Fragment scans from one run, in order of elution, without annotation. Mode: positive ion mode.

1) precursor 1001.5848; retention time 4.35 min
487.2901  9
486.2853  36
481.2810  9
480.2764  36
470.2734  4
469.2789  10
468.2773  34
462.2668  4
452.2599  7
451.2662  23
450.2649  100
325.2556  8

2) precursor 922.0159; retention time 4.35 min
922.0089  100
790.0017  2
677.9716  3
622.0240  2
554.2252  2
521.2815  3
498.2850  2
481.3004  3
481.2624  4
480.2690  14
406.2007  3
405.1964  2
402.2032  2
373.1949  2
370.1718  2
315.2088  2
313.1116  2
301.1176  5
285.2658  2
265.2490  2
264.1703  2
255.1183  2
252.1167  2
219.1771  2
192.0887  2
159.0246  2

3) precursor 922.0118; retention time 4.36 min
922.0152  100
790.0190  3
677.9893  3
603.5034  2
565.9702  2
554.2643  2
538.2643  4
502.2903  2
498.2829  2
482.2935  2
481.2838  7
480.2736  21
463.2254  2
462.2458  5
406.1582  2
405.2697  2
405.2201  2
399.1204  2
323.2394  2
319.2503  2
315.0956  3
301.1014  2
283.2589  2
253.1249  2
252.1097  2
224.0636  2
149.1374  2
129.0660  2

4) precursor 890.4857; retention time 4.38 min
554.2224  8
520.2663  12
481.2824  11
480.2724  44
462.2630  18
376.1877  31
376.1453  8
375.1899  94
375.1242  8
375.0622  7
373.1357  9
358.1536  8
357.1798  14
357.1542  10
333.1482  6
316.1437  17
315.1324  100
315.0847  12
315.0400  9
304.1420  9
303.1360  28
298.1189  12
297.1239  53
285.1200  18
255.1166  11
224.0542  8
210.0868  6
152.0817  9

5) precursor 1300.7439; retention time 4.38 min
1056.5710  4
1055.5830  6
1054.5874  21
1054.5121  6
1053.5874  26
1033.6002  8
1032.5961  13
1031.5994  24
1013.5936  6
784.5740  10
540.2792  6
539.2831  17
538.2820  52
533.3074  8
532.2952  6
518.3062  6
517.3091  27
516.2993  100
514.2795  6
499.2914  18
498.2891  43
482.2726  9
481.2757  20
480.2745  60
480.2082  8

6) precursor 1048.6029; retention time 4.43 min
539.2736  5
538.2789  42
520.2693  11
517.2974  9
516.2955  39
514.2809  8
500.2944  5
499.2803  6
498.2874  21
496.2769  8
482.2710  8
481.2827  33
480.2755  100
479.2675  6
478.2636  25
463.2732  4
462.2653  12

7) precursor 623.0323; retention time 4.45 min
623.0314  94
558.0182  33
541.0059  13
540.0065  100
478.9850  6
477.9886  38
475.9936  25
457.9816  6
455.9870  21
415.9729  15
413.9774  13
393.9715  22
391.9759  4
373.9619  4
353.9588  5
352.9443  4
351.9586  9
333.9487  4
331.9518  13
291.9408  5
289.9449  9
287.9462  5
269.9377  4

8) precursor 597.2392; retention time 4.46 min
573.2513  11
572.2517  28
558.2345  6
556.2469  10
555.2433  21
554.2452  92
554.1462  7
536.2367  6
518.2304  4
421.2044  8
404.2026  24
403.1972  100
365.2866  17
347.2748  4
281.2297  7
253.1991  7
225.1645  6
173.1339  4
131.0854  6
129.0730  4
121.1055  5
117.0713  5
107.0893  7
105.0713  5

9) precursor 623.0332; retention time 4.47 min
623.0316  87
558.0178  33
541.0080  13
540.0065  100
478.9885  6
477.9890  37
475.9959  24
457.9824  6
455.9869  21
415.9744  16
413.9771  15
395.9688  5
393.9700  24
373.9638  5
353.9586  4
351.9626  8
333.9493  4
331.9524  13
291.9395  5
290.9292  5
289.9387  8
287.9470  5
269.9359  5

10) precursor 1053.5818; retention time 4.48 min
1053.5804  6
540.2775  9
539.2827  34
538.2805  100
520.2715  6
517.3010  7
516.2935  17
498.2858  8
481.2831  7
480.2761  18

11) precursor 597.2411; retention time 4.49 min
574.2595  5
573.2585  8
572.2533  22
572.1954  5
556.2419  12
555.2528  23
554.2490  100
536.2236  8
421.2090  4
405.2132  5
404.1984  24
403.1945  50
403.1158  6
383.2841  5
365.3282  5
365.2883  16
347.2816  4
283.2415  4
255.2099  4
253.1994  7
159.1207  9
157.1041  9
148.0022  5
145.1013  5
119.0878  7
117.0734  4
105.0728  5

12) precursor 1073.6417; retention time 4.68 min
557.3318  5
556.3276  15
540.3213  7
539.3210  20
538.3187  64
522.3077  10
521.3111  31
520.3080  100
464.2812  9

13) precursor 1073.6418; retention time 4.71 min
574.3425  5
557.3386  4
556.3315  12
540.3194  8
539.3219  19
538.3189  66
522.3098  11
521.3120  34
520.3077  100
502.3006  5
465.2851  5
464.2811  14

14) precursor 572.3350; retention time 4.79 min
553.2398  6
520.3080  19
520.2520  6
502.2750  8
501.2840  11
500.2801  5
476.3398  9
475.3374  28
377.2810  5
344.2688  33
343.2623  100
325.2475  26
307.2445  5
283.2421  16
281.2281  5
253.1951  11
247.1674  7
246.0813  6
227.1815  5
215.1855  8
213.1695  5
193.1228  5
175.1505  8
173.1326  6
163.1525  6
161.1344  5
159.1167  7
145.1044  6

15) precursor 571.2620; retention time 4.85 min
571.2631  100
554.2578  9
553.2466  15
520.3091  13
516.3142  4
515.2948  5
503.3086  4
502.3022  9
476.3424  15
475.3365  65
457.3284  16
439.3217  5
397.3074  5
377.2871  5
367.3022  5
343.2604  15
307.2433  5
283.2394  4
255.2119  4
253.1918  6
251.1822  4
241.1963  5
227.1826  5
215.1800  7
201.1631  6
199.1487  5
161.1364  5
95.0917  4

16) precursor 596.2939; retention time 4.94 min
596.2932  100
594.2728  1
579.2874  4
578.2795  14
560.2828  2
560.2479  2
543.2820  1
542.2891  1
526.2762  2
522.3133  1
505.3191  1
421.1912  1
403.1937  1
399.3233  2
383.3350  2
383.2920  1
381.3120  2
375.2368  1
369.3064  1
287.1393  6
283.2424  2
271.1015  2
255.2116  4
227.1178  2
199.1473  1
187.1445  1
148.0029  2
141.0202  2

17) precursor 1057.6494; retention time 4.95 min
580.3322  8
558.3539  5
540.3364  11
524.3201  6
523.3255  23
522.3224  53
506.3166  12
505.3170  37
504.3148  100
379.3005  5

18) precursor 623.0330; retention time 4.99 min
623.0315  100
558.0150  33
541.0015  11
540.0042  98
478.9820  5
477.9871  38
475.9928  19
457.9807  6
455.9853  20
445.3252  7
415.9738  15
413.9750  13
411.9766  4
395.9697  6
393.9689  19
353.9556  6
352.9415  5
351.9607  9
331.9547  12
329.9598  4
291.9381  7
290.9347  4
289.9374  6
287.9469  5
269.9386  5

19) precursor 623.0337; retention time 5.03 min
623.0319  94
558.0186  35
541.0057  13
540.0067  100
478.9962  5
477.9887  49
475.9930  24
457.9828  6
455.9861  20
416.9619  4
415.9738  17
413.9785  16
411.9773  5
395.9585  5
393.9662  19
371.9617  4
353.9572  5
351.9590  5
331.9546  15
329.9558  5
311.9493  4
309.9524  5
290.9280  5
289.9426  9
287.9477  7
274.9307  4
125.9919  4

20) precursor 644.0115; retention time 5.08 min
644.0145  27
641.3030  9
602.0432  8
573.3653  8
573.3250  10
572.2807  9
571.3582  8
555.2607  11
554.2294  12
514.3058  9
473.3276  9
471.2796  40
469.3260  11
453.2503  8
425.1693  8
416.3236  28
415.3187  100
415.2721  27
414.2959  12
413.3056  20
397.3087  16
396.2916  15
395.2876  24
381.3152  9
301.2027  8
215.1863  9
184.0663  8
167.1097  8

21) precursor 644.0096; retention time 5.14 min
644.0106  5
573.3441  5
554.2589  6
471.3044  6
471.2429  5
447.3210  4
416.3236  17
415.3195  36
415.2709  6
413.3133  4
398.3152  32
397.3087  100
329.2284  5
303.2311  6
300.1450  7
299.1447  8
287.1919  6
271.2132  4
227.1834  8
213.1636  6
213.1183  5
184.0697  5
175.1553  5
171.1196  4
162.0648  4
161.1020  4
159.1161  7

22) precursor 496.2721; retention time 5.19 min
460.2383  19
336.2396  17
335.2383  41
317.2246  46
227.1425  21
225.1515  20
223.1481  23
217.1522  23
213.1628  24
211.1442  34
209.1338  25
208.0620  38
201.1619  20
199.1415  19
197.1346  19
185.1285  23
184.0714  46
173.1327  39
161.1342  19
159.1220  28
158.1076  20
157.1031  70
155.0854  24
145.1026  18
135.1177  21
131.0872  42
126.0245  100
105.0712  34

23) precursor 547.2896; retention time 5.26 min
547.2910  5
373.2643  14
372.2631  24
371.2552  100
199.0235  10

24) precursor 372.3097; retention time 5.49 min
372.3068  100
356.2654  4
314.2370  7
313.2417  26
287.2376  3
274.1521  4
250.0928  4
240.0862  3
233.1442  3
229.2188  6
217.1646  3
211.2055  13
211.1721  3
199.1494  3
187.1505  3
184.0822  3
176.1127  4
163.1210  4
160.0826  4
159.1214  3
145.1083  4
144.1047  19
139.1042  3
115.0113  3
114.0711  4
111.0519  3
109.1035  8
101.0278  5

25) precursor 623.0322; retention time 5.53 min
623.0322  100
558.0156  33
541.0072  14
540.0062  98
478.9894  6
477.9913  41
476.9963  6
475.9918  29
457.9788  7
455.9842  25
415.9755  16
413.9733  14
397.3075  7
393.9720  23
373.9550  5
353.9545  6
351.9563  9
331.9514  12
292.9231  6
291.9352  5
290.9252  6
289.9480  10
287.9439  5
269.9361  5
204.9724  6
184.0723  7
165.0904  11
125.9924  6

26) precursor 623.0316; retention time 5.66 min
623.0308  88
620.3792  11
602.0247  4
559.0262  8
558.0195  31
541.0073  12
540.0024  100
478.9949  7
477.9876  41
475.9944  30
457.9710  7
455.9880  18
444.3507  10
443.3482  10
415.9706  12
413.9793  17
393.9665  24
373.9650  5
352.9438  4
351.9583  11
331.9564  11
331.9311  7
291.9384  5
290.9224  4
289.9446  9
199.0188  9
184.0760  8
125.9943  8

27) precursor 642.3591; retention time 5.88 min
588.3217  4
558.3174  14
540.3019  7
518.3168  5
340.2923  25
339.2883  100
339.1895  4
294.0710  9
276.0658  5
220.0383  14
206.1004  10
188.0938  39
184.0740  19
170.0790  5
152.0726  11
140.0723  7
122.0597  8

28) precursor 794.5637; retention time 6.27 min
794.5643  7
736.4951  4
735.4963  6
612.5068  5
611.5015  12
589.5151  4
184.0740  100
146.9846  22

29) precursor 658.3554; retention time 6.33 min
542.3241  4
484.3884  6
483.3778  22
461.3665  5
443.3470  6
342.3039  19
341.3043  81
294.0734  8
238.0902  8
221.0847  9
220.0823  89
203.0772  12
202.0715  100
184.0735  25
177.0927  9
140.0735  4
139.0782  4
127.0646  7

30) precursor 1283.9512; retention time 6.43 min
1283.9587  23
1281.9365  11
762.5873  4
761.5931  19
760.5828  43
759.5699  12
758.5682  26
525.3725  19
524.3705  68
185.0776  5
184.0739  100
104.1088  6

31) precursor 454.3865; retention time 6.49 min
454.3899  100
395.3091  8
314.2692  5
313.2675  11
297.2062  8
297.1726  6
293.2862  13
275.2665  5
269.1785  7
241.1436  12
233.2263  5
228.1348  5
220.9972  4
219.2115  4
213.1762  4
184.0723  16
181.1622  4
177.1657  4
162.1152  5
157.0509  6
149.1351  5
145.1052  5
144.1022  18
111.1228  4
109.1030  4
104.1131  5
97.0676  7
95.0895  4

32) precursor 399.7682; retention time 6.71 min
362.2273  9
360.2181  6
360.1822  5
358.2388  10
358.2059  5
357.2285  43
355.2157  14
354.2335  5
341.1940  6
340.2302  25
339.2202  100
338.2083  10
337.2035  43
332.2188  7
331.2150  20
331.1626  6
321.2052  20
319.1979  11
319.1558  6
313.1912  18
311.1891  6
283.2686  6
184.0736  20
181.0303  5
180.9996  8
163.0175  23
124.9994  16
97.1030  5

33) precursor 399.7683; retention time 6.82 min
358.2374  14
357.2280  38
355.2156  5
340.2261  20
339.2240  100
338.1954  9
337.2026  61
331.2146  27
331.1785  12
329.2065  6
321.2169  14
319.1830  6
313.2116  13
311.2039  5
295.1959  7
283.2497  7
223.1425  7
215.1756  5
213.1625  5
201.1529  5
185.0672  6
184.0685  21
181.0220  8
177.1385  5
175.1251  5
163.0153  18
162.9536  7
125.0028  13

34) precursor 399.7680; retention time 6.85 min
361.2266  4
358.2272  12
357.2266  45
349.2260  5
341.2022  7
340.2226  25
339.2172  100
339.1629  8
338.1986  9
337.2013  27
332.2018  4
331.2137  17
321.2104  12
313.2034  8
311.1747  4
184.0741  19
181.0293  11
163.0179  22
146.9822  5
125.0049  9
104.0971  5
95.0875  5

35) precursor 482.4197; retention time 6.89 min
482.4218  100
423.3305  8
367.2864  6
342.3109  6
341.3131  10
341.2966  6
340.2498  6
339.2659  7
325.2379  6
321.2721  11
303.3018  5
297.2086  5
269.1715  6
255.1583  8
191.1745  5
184.1696  5
184.0648  17
177.0404  6
163.1556  6
149.1373  5
144.1044  32
135.1198  6
129.0824  9

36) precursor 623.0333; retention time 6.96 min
623.0313  100
558.0118  30
541.0209  6
540.0047  87
478.9813  6
477.9859  38
475.9817  18
475.9223  6
457.9877  7
455.9770  28
415.9767  11
413.9791  22
395.9631  5
393.9710  27
373.9747  6
353.9574  6
351.9602  14
333.9499  7
331.9513  5
329.9532  8
291.9429  8
289.9931  5
289.9424  9
288.9354  6
287.9433  4
204.9753  7
184.0762  14
125.9953  7

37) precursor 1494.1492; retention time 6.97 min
1494.1680  19
1492.1522  16
1491.1569  6
1490.1261  4
762.5996  5
761.5840  17
760.5844  42
758.5647  11
735.5762  8
734.5584  18
733.5563  7
732.5522  22
185.0756  6
184.0742  100

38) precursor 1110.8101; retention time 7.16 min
784.5709  11
783.5695  47
782.5659  100
781.5582  5
780.5534  9
724.4956  12
723.4948  27
600.5065  5
599.4973  12
146.9832  13

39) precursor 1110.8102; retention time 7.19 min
784.5772  11
783.5692  42
782.5665  100
781.5522  5
780.5522  8
724.4937  12
723.4936  26
600.5054  5
599.4996  15
577.5227  4
146.9836  16

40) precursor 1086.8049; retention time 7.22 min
784.5782  10
783.5682  42
782.5651  100
780.5572  5
724.4962  12
723.4948  29
600.4991  7
599.4979  18
577.5146  5
146.9825  18

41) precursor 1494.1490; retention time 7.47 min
1494.1600  40
1492.1351  17
762.5928  8
761.5828  27
760.5840  60
736.5622  5
735.5653  14
734.5656  40
733.5528  6
732.5532  15
185.0790  6
184.0741  100

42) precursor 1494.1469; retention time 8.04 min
1494.1609  25
1492.1407  12
774.6000  5
762.5861  8
761.5790  28
760.5880  57
760.4193  4
736.5754  6
735.5665  13
735.5059  5
734.5712  29
733.5547  6
732.5530  17
185.0768  14
184.0739  100

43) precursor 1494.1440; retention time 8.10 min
1494.1519  25
1492.1342  14
782.5685  6
762.5958  10
761.5838  33
760.5867  57
760.4346  4
735.5734  17
734.5762  34
734.4943  8
733.5772  5
733.5444  5
732.5449  15
185.0788  6
184.0743  100

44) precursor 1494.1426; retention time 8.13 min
1492.1390  12
782.5797  9
774.5836  4
762.5939  8
761.5861  36
760.5815  65
735.5704  10
734.5651  30
734.4838  6
733.5591  5
733.5098  5
732.5641  17
185.0782  6
184.0744  100

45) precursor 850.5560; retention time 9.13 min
847.5721  7
789.5177  10
788.5171  12
784.5851  9
783.5652  28
782.5689  99
782.4337  11
724.4918  31
723.4897  71
723.4278  11
668.5971  7
666.5182  7
665.5579  8
664.4888  8
663.5352  9
663.4776  9
601.4963  6
600.4807  11
599.5051  31
599.4096  8
579.5092  6
578.4921  6
577.5324  24
577.4595  7
250.0499  10
184.0761  100
147.9928  6
146.9821  100

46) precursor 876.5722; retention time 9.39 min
810.5795  13
810.5237  5
810.4852  5
809.5926  51
808.5828  100
751.5109  6
750.5198  21
750.4101  5
749.5112  49
627.5259  9
626.5198  28
626.4297  4
625.5144  58
625.4230  10
604.5405  7
603.5291  14
577.5178  7
465.2378  5
184.0707  7
164.9926  6
146.9833  86

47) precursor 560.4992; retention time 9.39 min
560.4967  100
542.4944  2

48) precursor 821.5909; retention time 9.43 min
818.5725  8
817.5577  6
810.5969  5
809.5942  8
808.5764  28
776.5347  4
775.5321  8
764.5291  4
763.5743  5
763.5250  7
763.4948  7
762.5793  6
762.5253  5
759.4878  5
750.5075  8
749.5219  12
652.5284  5
651.5248  9
640.5436  4
639.5419  6
637.5054  5
626.5239  6
625.5181  11
625.4752  6
185.0807  5
184.0748  100
146.9820  28

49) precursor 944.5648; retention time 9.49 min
810.6017  15
810.5198  5
810.4540  7
809.5901  50
809.4350  7
808.5920  100
751.5066  6
750.5065  13
749.5063  48
749.4509  9
749.4033  6
749.3445  5
627.5297  6
627.4804  5
626.5031  19
626.4557  6
626.3348  5
625.5193  54
625.3912  9
603.5369  18
603.4315  5
465.2407  5
220.0418  4
184.0779  8
164.9933  6
146.9850  56
146.9544  9
137.1034  5

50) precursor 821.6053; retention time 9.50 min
818.5818  5
817.5587  9
810.6162  5
810.5762  5
809.5828  15
809.5171  5
808.5787  33
776.5237  9
775.5295  14
769.4512  4
764.5189  7
763.5219  9
762.5866  4
758.4962  6
750.5384  10
749.5034  13
652.5458  6
651.5428  11
639.5392  7
638.5055  6
635.4927  7
630.5668  5
626.5031  4
625.5072  11
603.5388  5
185.0797  8
184.0748  100
146.9836  38

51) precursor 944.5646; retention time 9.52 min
810.6128  16
810.5767  10
810.4976  5
809.5931  37
809.5023  7
808.5807  100
808.4553  8
751.5330  5
750.5198  21
750.4333  5
749.5171  33
626.5245  19
625.5117  36
625.4360  5
604.5352  14
603.5357  8
326.0648  5
184.0715  10
146.9852  48
123.1247  6

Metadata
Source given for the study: animalia
Acquired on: maXis
Preparation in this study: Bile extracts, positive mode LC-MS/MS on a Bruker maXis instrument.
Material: bile
Method: positive mode LC-MS/MS, maXis
Data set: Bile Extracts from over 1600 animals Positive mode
